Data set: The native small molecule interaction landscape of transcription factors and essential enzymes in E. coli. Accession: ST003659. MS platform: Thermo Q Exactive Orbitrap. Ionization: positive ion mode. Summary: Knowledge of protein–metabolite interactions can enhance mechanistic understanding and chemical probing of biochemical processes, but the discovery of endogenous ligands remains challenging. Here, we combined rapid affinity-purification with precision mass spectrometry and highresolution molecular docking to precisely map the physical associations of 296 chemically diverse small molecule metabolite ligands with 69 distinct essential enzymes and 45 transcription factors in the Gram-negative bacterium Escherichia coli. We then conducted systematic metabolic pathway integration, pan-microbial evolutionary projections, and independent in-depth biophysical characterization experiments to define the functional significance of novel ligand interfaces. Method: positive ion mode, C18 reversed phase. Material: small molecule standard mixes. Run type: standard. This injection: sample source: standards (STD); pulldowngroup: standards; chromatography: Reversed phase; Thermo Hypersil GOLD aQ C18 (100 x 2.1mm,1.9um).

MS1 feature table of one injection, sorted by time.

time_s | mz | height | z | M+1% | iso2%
327 | 336.095 | 3.8e4 | - | - | -
327 | 269.175 | 2.2e4 | - | - | -
328 | 450.322 | 1.8e5 | - | - | -
328 | 422.290 | 1.2e5 | - | - | -
328 | 507.205 | 8.8e4 | - | - | -
328 | 452.338 | 8.5e4 | - | - | -
328 | 505.189 | 8.3e4 | - | - | -
328 | 459.272 | 7.5e4 | - | - | -
328 | 436.306 | 6.4e4 | - | - | -
328 | 272.259 | 5.2e4 | - | - | -
328 | 502.374 | 4.2e4 | - | - | -
328 | 438.322 | 3.7e4 | - | - | -
328 | 458.348 | 3.7e4 | - | - | -
328 | 379.283 | 3.3e4 | - | - | -
328 | 150.027 | 2.9e4 | - | - | -
328 | 295.153 | 2.7e4 | - | - | -
328 | 385.238 | 2.6e4 | - | - | -
328 | 397.294 | 2.2e4 | - | - | -
328 | 361.311 | 2.2e4 | - | - | -
328 | 428.134 | 2.1e4 | - | - | -
328 | 333.242 | 2.1e4 | - | - | -
330 | 634.453 | 6.5e4 | - | - | -
330 | 590.427 | 5.7e4 | - | - | -
330 | 546.401 | 5.3e4 | - | - | -
330 | 678.480 | 5.3e4 | - | - | -
330 | 277.143 | 4.0e4 | - | - | -
330 | 722.506 | 3.9e4 | - | - | -
330 | 766.532 | 3.3e4 | - | - | -
330 | 269.230 | 3.0e4 | - | - | -
330 | 441.321 | 2.5e4 | - | - | -
331 | 430.368 | 7.2e4 | - | - | -
331 | 363.288 | 5.6e4 | - | - | -
331 | 285.279 | 4.1e4 | - | - | -
331 | 243.174 | 3.9e4 | - | - | -
331 | 365.194 | 2.5e4 | - | - | -
331 | 268.272 | 2.4e4 | - | - | -
332 | 407.316 | 2.2e4 | - | - | -
332 | 203.143 | 1.9e4 | - | - | -
333 | 303.232 | 4.1e4 | - | - | -
333 | 193.131 | 3.0e4 | - | - | -
333 | 350.267 | 2.8e4 | - | - | -
333 | 321.206 | 2.5e4 | - | - | -
333 | 319.263 | 2.1e4 | - | - | -
334 | 250.086 | 8.8e4 | - | - | -
334 | 167.034 | 8.5e4 | - | - | -
334 | 232.076 | 6.9e4 | - | - | -
334 | 283.282 | 3.9e4 | - | - | -
334 | 177.993 | 3.2e4 | - | - | -
334 | 251.091 | 2.8e4 | - | - | -
334 | 367.247 | 2.5e4 | - | - | -
334 | 310.310 | 2.3e4 | - | - | -
335 | 325.235 | 2.0e5 | - | - | -
335 | 303.253 | 7.0e4 | - | - | -
335 | 211.206 | 4.6e4 | - | - | -
335 | 249.222 | 2.6e4 | - | - | -
335 | 425.325 | 2.4e4 | - | - | -
336 | 429.319 | 1.9e5 | 1 | 26 | -
336 | 644.495 | 1.9e5 | 1 | 36 | -
336 | 473.345 | 1.3e5 | 1 | 33 | -
336 | 385.293 | 1.2e5 | 1 | 24 | -
336 | 517.371 | 9.1e4 | - | - | -
336 | 380.337 | 8.4e4 | - | - | -
336 | 407.336 | 6.6e4 | - | - | -
336 | 381.337 | 6.3e4 | - | - | -
336 | 732.548 | 5.7e4 | - | - | -
336 | 561.398 | 5.4e4 | - | - | -
336 | 285.224 | 4.4e4 | - | - | -
336 | 254.248 | 4.4e4 | - | - | -
336 | 605.424 | 4.2e4 | - | - | -
336 | 273.185 | 4.1e4 | - | - | -
336 | 451.363 | 4.1e4 | - | - | -
336 | 387.253 | 3.5e4 | - | - | -
336 | 776.574 | 3.1e4 | - | - | -
336 | 639.165 | 3.0e4 | - | - | -
337 | 688.521 | 1.2e5 | 1 | 39 | -
337 | 393.298 | 9.3e4 | - | - | -
337 | 343.284 | 4.1e4 | - | - | -
337 | 357.299 | 2.7e4 | - | - | -
338 | 399.274 | 2.9e4 | - | - | -
338 | 247.206 | 2.6e4 | - | - | -
338 | 325.163 | 2.1e4 | - | - | -
339 | 299.201 | 2.6e4 | - | - | -
341 | 428.337 | 1.4e5 | 1 | 32 | -
341 | 336.326 | 7.4e4 | - | - | -
341 | 282.251 | 2.9e4 | - | - | -
341 | 375.326 | 2.7e4 | - | - | -
341 | 660.309 | 2.2e4 | - | - | -
342 | 327.272 | 1.6e5 | 1 | 22 | -
342 | 275.258 | 1.2e5 | - | - | -
342 | 242.248 | 9.1e4 | - | - | -
342 | 413.289 | 5.4e4 | - | - | -
342 | 301.216 | 5.0e4 | - | - | -
342 | 352.321 | 3.4e4 | - | - | -
342 | 377.305 | 3.3e4 | - | - | -
342 | 289.252 | 3.1e4 | - | - | -
342 | 453.859 | 2.7e4 | - | - | -
342 | 402.340 | 2.5e4 | - | - | -
343 | 341.267 | 1.1e5 | - | - | -
343 | 319.284 | 8.3e4 | - | - | -
343 | 286.274 | 7.4e4 | - | - | -
343 | 393.336 | 2.8e4 | - | - | -
343 | 463.341 | 2.7e4 | - | - | -
343 | 409.331 | 2.7e4 | - | - | -
343 | 409.294 | 2.6e4 | - | - | -
343 | 279.093 | 2.5e4 | - | - | -
343 | 391.320 | 2.5e4 | - | - | -
343 | 193.970 | 2.2e4 | - | - | -
344 | 715.197 | 5.6e4 | - | - | -
344 | 335.294 | 3.9e4 | - | - | -
344 | 257.190 | 3.8e4 | - | - | -
344 | 298.274 | 3.5e4 | - | - | -
344 | 451.341 | 3.0e4 | - | - | -
344 | 180.102 | 2.1e4 | - | - | -
345 | 425.288 | 1.5e5 | - | - | -
345 | 420.332 | 1.3e5 | - | - | -
345 | 332.331 | 9.0e4 | - | - | -
345 | 309.242 | 4.5e4 | - | - | -
345 | 270.251 | 2.8e4 | - | - | -
345 | 335.183 | 2.7e4 | - | - | -
346 | 171.138 | 1.2e5 | - | - | -
346 | 497.279 | 8.5e4 | 1 | 30 | -
346 | 403.305 | 7.5e4 | - | - | -
346 | 419.235 | 6.1e4 | - | - | -
346 | 575.222 | 3.3e4 | - | - | -
346 | 467.875 | 2.8e4 | - | - | -
346 | 413.217 | 2.5e4 | - | - | -
347 | 737.230 | 1.8e5 | 1 | 35 | -
347 | 682.364 | 1.6e5 | 1 | 39 | -
347 | 668.348 | 1.2e5 | - | - | -
347 | 695.359 | 9.4e4 | - | - | -
347 | 407.314 | 4.3e4 | - | - | -
347 | 268.154 | 2.9e4 | - | - | -
347 | 269.284 | 2.4e4 | - | - | -
348 | 355.070 | 1.8e5 | 1 | 27 | -
348 | 267.232 | 5.3e4 | - | - | -
348 | 554.176 | 5.0e4 | - | - | -
348 | 381.262 | 3.2e4 | - | - | -
348 | 315.156 | 3.1e4 | - | - | -
348 | 283.246 | 2.8e4 | - | - | -
348 | 492.324 | 2.7e4 | - | - | -
348 | 294.178 | 2.4e4 | - | - | -
349 | 896.479 | 9.1e4 | - | - | -
349 | 416.215 | 2.5e4 | - | - | -
350 | 280.264 | 1.9e5 | 1 | 21 | -
350 | 315.253 | 1.8e5 | - | - | -
350 | 381.280 | 1.3e5 | - | - | -
350 | 263.237 | 1.0e5 | - | - | -
350 | 365.268 | 6.2e4 | - | - | -
350 | 151.096 | 2.9e4 | - | - | -
350 | 269.175 | 2.6e4 | - | - | -
350 | 319.263 | 2.4e4 | - | - | -
351 | 237.221 | 1.1e5 | - | - | -
351 | 283.175 | 1.0e5 | - | - | -
351 | 339.251 | 5.0e4 | - | - | -
351 | 415.254 | 3.8e4 | - | - | -
351 | 219.211 | 3.4e4 | - | - | -
351 | 302.246 | 2.9e4 | - | - | -
351 | 175.112 | 2.4e4 | - | - | -
352 | 394.353 | 2.3e5 | - | - | -
352 | 355.282 | 2.1e5 | 1 | 20 | -
352 | 702.537 | 1.8e5 | 1 | 41 | -
352 | 377.326 | 1.7e5 | 1 | 20 | -
352 | 239.149 | 1.5e5 | - | - | -
352 | 311.256 | 9.3e4 | - | - | -
352 | 575.413 | 9.2e4 | 1 | 50 | -
352 | 746.563 | 8.9e4 | 1 | 45 | -
352 | 619.439 | 6.9e4 | - | - | -
352 | 271.205 | 6.8e4 | - | - | -
352 | 326.378 | 6.5e4 | - | - | -
352 | 327.202 | 6.4e4 | - | - | -
352 | 350.326 | 6.0e4 | - | - | -
352 | 333.300 | 5.2e4 | - | - | -
352 | 790.589 | 4.7e4 | - | - | -
352 | 272.258 | 3.9e4 | - | - | -
352 | 465.357 | 3.4e4 | - | - | -
352 | 553.430 | 3.0e4 | - | - | -
352 | 210.972 | 2.7e4 | - | - | -
354 | 531.387 | 1.6e5 | 1 | 27 | -
354 | 421.352 | 1.3e5 | - | - | -
354 | 322.265 | 1.1e5 | - | - | -
354 | 465.379 | 8.5e4 | - | - | -
354 | 789.719 | 8.0e4 | - | - | -
354 | 371.228 | 5.9e4 | - | - | -
354 | 253.252 | 5.2e4 | - | - | -
354 | 509.405 | 4.5e4 | - | - | -
354 | 361.253 | 4.5e4 | - | - | -
354 | 405.285 | 2.8e4 | - | - | -
355 | 346.331 | 1.3e5 | 1 | 23 | -
355 | 403.248 | 6.7e4 | - | - | -
355 | 349.273 | 3.1e4 | - | - | -
355 | 433.367 | 3.0e4 | - | - | -
355 | 306.250 | 2.8e4 | - | - | -
355 | 343.194 | 2.7e4 | - | - | -
355 | 303.231 | 2.3e4 | - | - | -
356 | 338.342 | 2.1e5 | 1 | 24 | -
356 | 457.368 | 2.0e5 | 1 | 30 | -
356 | 300.290 | 1.2e5 | 1 | 30 | -
356 | 411.362 | 7.9e4 | - | - | -
356 | 561.324 | 7.8e4 | - | - | -
356 | 158.964 | 7.3e4 | - | - | -
